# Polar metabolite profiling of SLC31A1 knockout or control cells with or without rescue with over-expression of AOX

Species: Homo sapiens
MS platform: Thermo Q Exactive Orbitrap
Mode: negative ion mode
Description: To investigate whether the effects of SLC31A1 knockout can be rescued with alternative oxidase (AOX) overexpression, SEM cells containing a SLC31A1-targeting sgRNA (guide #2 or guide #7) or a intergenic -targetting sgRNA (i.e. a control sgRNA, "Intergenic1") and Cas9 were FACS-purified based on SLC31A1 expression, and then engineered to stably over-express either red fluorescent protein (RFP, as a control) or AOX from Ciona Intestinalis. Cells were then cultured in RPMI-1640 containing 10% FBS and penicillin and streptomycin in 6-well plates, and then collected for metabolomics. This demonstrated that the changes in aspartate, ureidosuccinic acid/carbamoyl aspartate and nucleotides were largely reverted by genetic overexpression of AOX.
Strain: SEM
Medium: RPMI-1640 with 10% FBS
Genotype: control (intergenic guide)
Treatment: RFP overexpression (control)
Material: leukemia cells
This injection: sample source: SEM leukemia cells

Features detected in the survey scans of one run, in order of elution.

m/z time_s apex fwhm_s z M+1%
166.044 589 2.3e5 25 - -
191.027 589 1.5e5 15 - -
447.992 589 1.5e5 16 - -
930.088 589 1.4e5 9 - -
448.005 589 1.1e5 16 - -
602.136 589 1.1e5 16 - -
174.013 589 1.0e5 31 - -
175.036 589 9.4e4 7 - -
505.104 589 7.9e4 6 - -
290.968 590 2.6e5 15 - -
331.031 590 1.1e5 16 - -
408.048 591 1.2e6 15 - -
346.057 591 1.1e6 15 1 12
853.059 591 5.5e5 9 1 25
78.959 591 5.2e5 16 - -
134.047 591 4.5e5 22 - -
443.014 591 3.4e5 12 1 18
429.059 591 2.0e5 13 1 24
441.050 591 1.7e5 13 - -
411.049 591 1.6e5 15 - -
329.052 591 1.5e5 16 - -
381.543 591 1.5e5 10 - -
494.083 591 1.1e5 6 - -
146.025 591 1.0e5 18 - -
294.994 591 1.0e5 10 - -
466.003 591 9.4e4 15 - -
158.925 591 8.8e4 7 - -
361.079 591 8.0e4 4 - -
397.100 591 7.7e4 24 - -
269.031 591 7.5e4 4 - -
361.041 591 7.2e4 22 - -
426.255 591 7.1e4 6 - -
467.105 591 7.1e4 4 - -
343.030 591 7.0e4 19 - -
323.029 592 4.3e5 13 1 19
454.093 592 1.1e5 57 - -
245.972 592 7.9e5 15 - -
88.012 592 3.2e5 22 - -
73.029 592 2.9e5 31 - -
640.034 592 1.6e5 12 - -
208.047 592 1.2e5 19 - -
461.025 592 1.1e5 9 - -
161.036 592 9.7e4 6 - -
140.983 592 9.2e4 21 - -
426.055 593 1.1e6 13 - -
389.057 593 8.5e4 7 - -
658.042 593 6.8e4 12 - -
83.014 594 1.3e6 31 - -
428.058 594 6.5e5 13 - -
130.999 594 3.2e5 22 - -
177.041 594 3.2e5 15 - -
318.095 594 1.9e5 12 1 9
481.039 594 1.9e5 14 2 44
405.029 594 1.3e5 27 - -
84.009 594 1.2e5 50 - -
321.066 594 1.0e5 22 - -
160.025 594 8.2e4 7 - -
183.103 594 7.9e4 6 - -
465.068 594 7.7e4 3 - -
513.091 594 7.0e4 19 - -
423.040 595 2.0e5 17 - -
302.534 595 7.3e5 13 1 6
112.012 595 3.7e5 33 - -
152.981 595 2.9e5 21 - -
541.085 595 9.1e4 12 1 21
382.050 595 8.8e4 15 - -
128.007 595 8.7e4 6 - -
284.041 595 7.6e4 38 - -
191.092 595 7.5e4 7 - -
147.078 595 7.3e4 9 - -
197.913 595 7.0e4 12 - -
345.083 595 6.9e4 13 - -
352.058 595 6.9e4 4 - -
183.030 595 6.8e4 6 - -
253.050 595 6.7e4 9 - -
88.040 595 6.6e4 10 - -
76.970 597 4.7e5 488 - -
198.986 597 1.6e5 37 - -
559.097 597 1.4e5 12 - -
249.026 597 1.3e5 19 - -
102.020 597 9.3e4 32 - -
387.058 597 9.1e4 48 - -
202.072 597 9.0e4 10 - -
258.039 597 8.9e4 9 - -
512.089 597 8.5e4 15 - -
614.148 597 7.1e4 6 - -
143.035 597 6.9e4 6 - -
309.083 597 6.6e4 4 - -
440.999 598 2.1e5 9 1 14
154.003 598 1.4e5 27 - -
175.087 598 1.1e5 33 - -
423.115 598 8.8e4 30 - -
156.001 598 8.8e4 12 - -
551.110 598 7.2e4 4 - -
279.073 598 6.7e4 13 - -
521.059 598 6.6e4 14 - -
320.063 599 5.8e5 29 - -
417.053 599 5.2e5 12 - -
613.144 599 1.6e5 13 - -
424.043 600 7.6e5 11 - -
406.032 600 6.1e5 11 - -
257.982 600 3.6e5 7 - -
118.998 600 2.0e5 7 - -
343.078 600 1.3e5 21 - -
285.026 600 1.0e5 33 - -
315.036 600 9.3e4 7 - -
439.034 600 8.4e4 7 - -
185.112 600 8.0e4 6 - -
118.030 600 7.7e4 27 - -
397.965 600 7.6e4 7 - -
154.047 600 6.7e4 12 - -
582.109 601 8.1e4 9 - -
459.006 601 7.2e4 7 - -
399.042 601 6.1e5 15 1 15
421.025 601 1.5e5 14 - -
755.081 601 1.4e5 13 - -
656.028 601 1.2e5 18 1 18
549.094 601 1.1e5 21 - -
189.021 601 1.0e5 9 - -
140.035 601 8.3e4 20 - -
418.057 601 8.2e4 9 - -
219.015 601 7.4e4 6 - -
634.048 602 3.8e5 15 1 21
377.035 602 8.1e4 11 - -
76.012 603 3.3e5 18 - -
408.031 603 3.1e5 10 - -
598.104 603 1.7e5 11 - -
456.993 603 1.5e5 9 1 16
175.019 603 1.4e5 14 - -
153.990 603 1.2e5 38 - -
223.026 603 8.1e4 11 - -
206.935 603 8.0e4 11 - -
150.002 603 7.8e4 7 - -
162.969 603 7.3e4 11 - -
201.004 604 8.6e5 21 - -
342.077 604 3.7e5 33 - -
438.983 604 2.0e5 11 1 15
557.082 604 1.8e5 15 1 29
251.041 604 1.8e5 33 - -
593.101 604 1.3e5 23 - -
283.068 604 1.3e5 23 - -
151.051 604 1.2e5 21 - -
233.011 604 9.4e4 14 - -
185.082 604 7.6e4 14 - -
74.991 604 6.5e4 11 - -
289.069 605 7.7e4 12 - -
246.062 605 6.8e4 11 - -
118.998 606 2.4e5 14 - -
96.977 606 2.2e5 90 - -
163.018 606 1.7e5 12 - -
163.080 606 8.3e4 9 - -
75.026 606 7.3e4 11 - -
118.051 606 7.0e4 12 - -
437.019 607 6.4e5 12 1 19
543.095 607 1.8e5 11 - -
247.031 607 1.8e5 11 - -
207.005 607 1.6e5 15 - -
417.041 607 1.5e5 9 - -
233.078 607 1.4e5 12 - -
207.007 607 1.2e5 6 - -
163.019 607 1.2e5 8 - -
452.993 607 1.1e5 12 - -
77.013 607 1.0e5 17 - -
183.078 607 8.7e4 12 - -
263.089 608 1.4e6 14 1 12
257.982 609 1.0e6 3 - -
602.988 609 1.8e5 3 - -
259.985 609 1.5e5 5 - -
112.999 609 1.4e5 150 - -
202.008 609 8.9e4 14 - -
174.963 609 8.4e4 12 - -
307.989 609 8.3e4 5 - -
208.986 609 7.9e4 12 - -
276.988 609 7.0e4 6 - -
242.031 609 7.0e4 15 - -
168.013 609 6.7e4 11 - -
153.946 609 6.7e4 17 - -
143.072 610 1.6e5 368 - -
479.085 610 1.3e5 23 - -
262.057 610 1.3e5 13 - -
161.036 610 1.1e5 15 - -
459.001 610 1.1e5 10 - -
107.999 610 1.1e5 11 - -
565.077 610 9.7e4 12 - -
197.913 610 7.1e4 15 - -
152.036 610 6.9e4 30 - -
302.052 611 2.9e5 29 1 22
455.085 611 1.4e5 12 - -
197.977 612 1.8e5 9 - -
123.056 612 9.8e4 39 - -
128.007 612 9.7e4 23 - -
172.958 612 9.0e4 39 - -
221.030 612 8.9e4 11 - -
310.989 612 8.6e4 17 - -
189.041 612 8.4e4 20 - -
108.992 612 8.3e4 26 - -
87.045 612 7.5e4 15 - -
294.084 612 7.4e4 48 - -
156.996 612 7.3e4 20 - -
266.999 612 6.9e4 17 - -
